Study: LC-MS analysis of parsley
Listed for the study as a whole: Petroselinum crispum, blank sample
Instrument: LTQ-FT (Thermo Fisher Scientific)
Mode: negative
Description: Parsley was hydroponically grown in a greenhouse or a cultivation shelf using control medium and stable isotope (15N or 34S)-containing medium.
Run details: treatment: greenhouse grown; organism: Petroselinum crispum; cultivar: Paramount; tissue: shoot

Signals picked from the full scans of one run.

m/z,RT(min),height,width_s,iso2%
739.4272,100.11,2.4e4,21,9
811.4406,100.16,1.8e4,13,25
775.4637,100.16,1.8e4,13,13
785.4692,100.24,5.6e4,18,11
709.4815,100.28,3.8e4,198,-
447.2521,100.32,7.3e4,197,-
997.5750,100.37,2.4e4,23,21
710.4849,100.45,1.8e4,143,-
649.1416,100.49,2.1e4,90,-
581.6237,100.62,1.7e4,18,-
743.4143,100.66,4.9e4,23,24
821.4692,100.70,8.0e4,12,11
677.4064,100.79,5.3e4,33,12
893.5117,100.95,2.5e4,40,-
821.4695,101.53,2.5e4,13,-
526.1902,101.57,1.8e4,32,-
761.4848,101.62,3.4e4,12,9
797.4614,101.62,2.0e4,10,-
407.2659,101.78,4.0e4,226,19
581.5885,101.78,1.8e4,27,-
453.2715,101.82,3.1e4,241,-
519.3369,101.82,2.1e4,237,-
581.5699,101.95,1.8e4,12,-
823.4851,101.99,2.0e4,10,-
871.5216,102.07,2.2e4,15,-
725.4635,102.15,4.6e4,25,8
807.4915,102.24,2.7e4,18,-
759.4692,102.28,4.2e4,13,-
805.4746,102.32,7.3e4,13,-
847.5011,102.57,5.9e4,25,39
605.2414,102.70,2.3e4,13,-
709.4536,102.70,2.0e4,20,-
755.4591,102.82,2.4e4,23,11
581.6023,103.03,1.8e4,10,-
411.3485,103.12,2.8e4,12,-
429.2138,103.33,1.8e4,121,-
761.5976,103.41,2.1e4,222,-
688.5816,103.45,7.3e4,224,-
999.8639,103.54,8.3e4,204,25
954.8616,103.70,1.9e4,204,-
727.4790,103.79,3.1e4,25,-
661.4113,103.96,3.4e4,38,10
707.4167,103.96,2.6e4,18,9
953.8586,104.04,2.6e4,207,-
715.5921,104.04,2.5e4,224,-
430.9740,104.04,2.4e4,74,-
835.5223,104.26,3.2e4,15,14
742.5066,104.26,3.2e4,13,7
804.5067,104.26,2.0e4,10,-
907.5440,104.38,3.8e4,20,16
1021.5352,104.38,3.0e4,20,17
943.5198,104.43,3.4e4,23,29
1037.5095,104.43,2.4e4,20,17
989.8359,104.68,1.9e4,179,-
677.5501,104.81,6.0e4,189,31
1382.9662,105.13,4.6e4,12,-
1482.9585,105.13,4.4e4,9,-
1365.9763,105.13,3.5e4,12,-
1465.9689,105.17,4.3e4,12,7
635.1617,105.17,4.2e4,12,-
593.1514,105.17,1.8e4,14,-
605.1512,105.22,6.4e4,20,5
